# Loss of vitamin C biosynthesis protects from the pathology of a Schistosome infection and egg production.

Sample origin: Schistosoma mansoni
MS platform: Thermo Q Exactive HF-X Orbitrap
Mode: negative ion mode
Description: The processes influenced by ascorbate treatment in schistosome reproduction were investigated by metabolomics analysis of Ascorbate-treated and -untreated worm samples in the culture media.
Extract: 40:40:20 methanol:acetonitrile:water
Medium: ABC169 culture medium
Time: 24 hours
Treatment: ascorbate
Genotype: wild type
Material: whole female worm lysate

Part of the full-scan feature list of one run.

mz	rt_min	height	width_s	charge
169.834	5.87	9.3e5	13	-
195.061	5.87	7.5e5	7	-
161.057	5.87	6.1e5	11	-
147.030	5.87	5.8e5	8	-
144.030	5.87	5.6e5	6	-
103.022	5.87	5.5e5	11	-
276.966	5.87	5.4e5	3	-
170.997	5.87	4.7e5	8	-
135.945	5.87	4.6e5	15	-
131.046	5.87	4.1e5	8	-
278.964	5.87	4.0e5	3	-
87.027	5.87	3.5e5	11	-
125.900	5.87	3.3e5	11	-
140.072	5.87	3.2e5	11	-
109.041	5.87	3.1e5	8	-
118.900	5.87	2.9e5	7	-
252.942	5.87	2.8e5	7	-
287.008	5.87	2.8e5	6	-
126.020	5.87	2.6e5	6	-
174.964	5.87	2.4e5	9	-
270.946	5.87	2.3e5	3	-
151.890	5.87	2.2e5	7	-
83.014	5.87	1.8e5	11	-
209.989	5.87	1.5e5	7	-
122.976	5.87	1.4e5	8	-
92.051	5.87	1.4e5	9	-
121.029	5.91	2.5e6	13	1
171.066	5.91	2.5e6	8	1
87.009	5.91	1.9e6	8	-
148.044	5.91	1.5e6	15	-
101.024	5.91	1.4e6	9	-
187.098	5.91	1.1e6	11	-
117.019	5.91	6.7e5	15	-
127.076	5.91	5.0e5	8	-
124.040	5.91	4.4e5	11	-
239.004	5.91	3.7e5	6	-
154.869	5.91	2.2e5	6	-
248.973	5.91	1.8e5	11	-
95.025	5.91	1.7e5	10	-
239.051	5.91	1.6e5	6	-
247.014	5.91	1.5e5	10	-
238.109	5.91	1.5e5	13	-
141.067	5.91	1.4e5	8	-
293.176	5.91	1.4e5	23	-
283.069	5.91	1.4e5	8	-
362.103	5.91	1.2e5	6	-
164.012	5.91	1.1e5	13	-
199.073	5.91	1.1e5	11	-
105.038	5.91	1.1e5	7	-
119.017	5.91	9.5e4	7	-
151.026	5.93	3.0e6	9	1
92.928	5.93	2.8e6	10	-
208.986	5.93	2.1e6	14	-
259.130	5.93	2.0e6	11	-
245.114	5.93	1.7e6	13	-
116.025	5.93	1.6e6	11	-
139.043	5.93	1.5e6	14	-
129.019	5.93	1.5e6	13	-
134.895	5.93	1.5e6	11	-
217.003	5.93	1.4e6	14	-
232.013	5.93	1.4e6	14	-
232.033	5.93	1.4e6	15	-
197.040	5.93	1.3e6	8	-
228.000	5.93	1.2e6	7	1
173.009	5.93	1.1e6	14	-
191.020	5.93	1.0e6	15	-
229.083	5.93	1.0e6	10	-
111.009	5.93	9.5e5	13	-
226.012	5.93	9.1e5	14	-
134.865	5.93	9.0e5	13	-
121.031	5.93	7.6e5	5	-
168.836	5.93	7.6e5	11	-
243.062	5.93	7.4e5	9	-
152.047	5.93	7.3e5	8	-
150.031	5.93	6.4e5	11	-
210.983	5.93	6.4e5	14	-
232.094	5.93	6.2e5	11	-
112.988	5.93	6.0e5	11	-
233.020	5.93	5.6e5	7	-
88.004	5.93	5.6e5	9	-
234.010	5.93	5.6e5	13	-
90.019	5.93	4.4e5	10	-
112.999	5.93	4.3e5	21	-
241.094	5.93	4.3e5	7	-
136.892	5.93	4.0e5	11	-
145.014	5.93	3.6e5	13	-
132.954	5.93	3.5e5	14	-
302.136	5.93	3.5e5	10	-
277.071	5.93	3.2e5	5	-
228.010	5.93	3.2e5	11	-
309.171	5.93	3.0e5	9	-
94.990	5.93	3.0e5	14	-
164.039	5.93	2.9e5	11	-
125.899	5.93	2.8e5	11	-
171.832	5.93	2.7e5	8	-
170.057	5.93	2.7e5	10	-
111.020	5.93	2.7e5	15	-
290.088	5.93	2.5e5	8	-
327.181	5.93	2.5e5	11	-
306.077	5.93	2.5e5	8	-
131.035	5.93	2.4e5	22	-
72.993	5.93	2.4e5	13	-
152.872	5.93	2.4e5	13	-
232.950	5.93	2.3e5	14	-
147.012	5.93	2.2e5	11	-
191.067	5.93	2.2e5	9	-
122.025	5.93	2.2e5	11	-
237.124	5.93	2.1e5	13	-
85.029	5.93	2.0e5	15	-
114.020	5.93	2.0e5	11	-
218.103	5.93	2.0e5	10	-
137.024	5.93	1.9e5	30	-
177.040	5.93	1.6e5	11	-
168.042	5.93	1.6e5	3	-
305.081	5.93	1.5e5	13	-
360.072	5.93	1.5e5	9	-
229.072	5.93	1.4e5	9	-
226.932	5.93	1.3e5	15	-
152.996	5.93	1.3e5	10	-
132.946	5.93	1.2e5	13	-
127.897	5.93	1.2e5	6	-
283.192	5.93	1.1e5	11	-
133.014	5.93	1.1e5	7	-
117.056	5.93	1.1e5	16	-
74.024	5.95	2.9e5	13	-
137.967	5.95	1.8e5	14	-
128.008	5.95	1.3e5	14	-
308.187	5.95	1.3e5	7	-
158.061	5.95	1.1e5	31	-
162.020	5.95	1.0e5	14	-
79.957	5.97	1.2e6	10	-
196.065	5.97	6.5e5	8	-
311.169	5.97	2.6e5	8	-
146.082	5.97	1.0e5	10	-
166.054	5.99	9.1e5	15	-
229.135	5.99	6.7e5	8	1
242.080	5.99	5.0e5	8	-
248.054	5.99	4.9e5	9	-
325.184	5.99	3.0e5	8	-
330.919	5.99	2.9e5	10	-
292.167	5.99	2.5e5	7	-
404.114	5.99	1.8e5	10	-
212.951	5.99	1.8e5	9	-
111.947	5.99	1.6e5	9	-
282.208	5.99	1.5e5	10	-
159.030	5.99	1.4e5	14	-
119.011	5.99	1.2e5	14	-
137.036	5.99	1.2e5	11	-
159.066	5.99	1.2e5	31	-
112.896	5.99	1.2e5	14	-
273.125	5.99	1.2e5	9	-
126.031	5.99	1.2e5	15	-
132.030	5.99	1.0e5	17	-
98.967	6.01	2.9e6	15	-
384.972	6.01	2.7e6	7	-
307.112	6.01	2.7e6	11	1
101.061	6.01	2.2e6	13	-
94.925	6.01	1.9e6	15	-
168.989	6.01	1.6e6	8	-
246.057	6.01	1.2e6	10	-
167.837	6.01	1.1e6	13	-
108.902	6.01	9.9e5	15	-
130.957	6.01	9.0e5	11	-
110.899	6.01	7.1e5	13	-
187.042	6.01	7.0e5	5	-
87.045	6.01	6.0e5	14	-
157.123	6.01	5.0e5	9	-
234.030	6.01	4.6e5	11	-
102.020	6.01	4.2e5	26	-
98.025	6.01	3.2e5	15	-
94.982	6.01	3.0e5	5	-
169.098	6.01	3.0e5	5	-
197.808	6.01	2.8e5	9	-
94.998	6.01	2.6e5	10	-
162.839	6.01	2.5e5	7	-
137.940	6.01	2.2e5	9	-
221.025	6.01	1.9e5	8	-
184.062	6.01	1.9e5	23	-
96.009	6.01	1.8e5	9	-
199.805	6.01	1.8e5	10	-
116.934	6.01	1.8e5	10	-
138.020	6.01	1.7e5	11	-
351.102	6.01	1.6e5	8	-
95.980	6.01	1.6e5	13	-
292.072	6.01	1.6e5	22	-
353.009	6.01	1.5e5	9	-
232.951	6.01	1.2e5	27	-
217.030	6.01	1.2e5	10	-
258.075	6.01	1.0e5	13	-
96.952	6.03	1.2e5	13	-
208.935	6.05	1.1e6	7	-
210.932	6.05	3.5e5	7	-
160.842	6.05	2.5e5	9	-
136.863	6.05	2.3e5	3	-
187.038	6.05	2.1e5	7	-
268.946	6.05	9.7e4	8	-
74.025	6.06	2.0e5	14	-
121.031	6.08	9.9e5	8	-
114.049	6.12	4.5e5	6	-
92.051	6.12	1.2e5	13	-
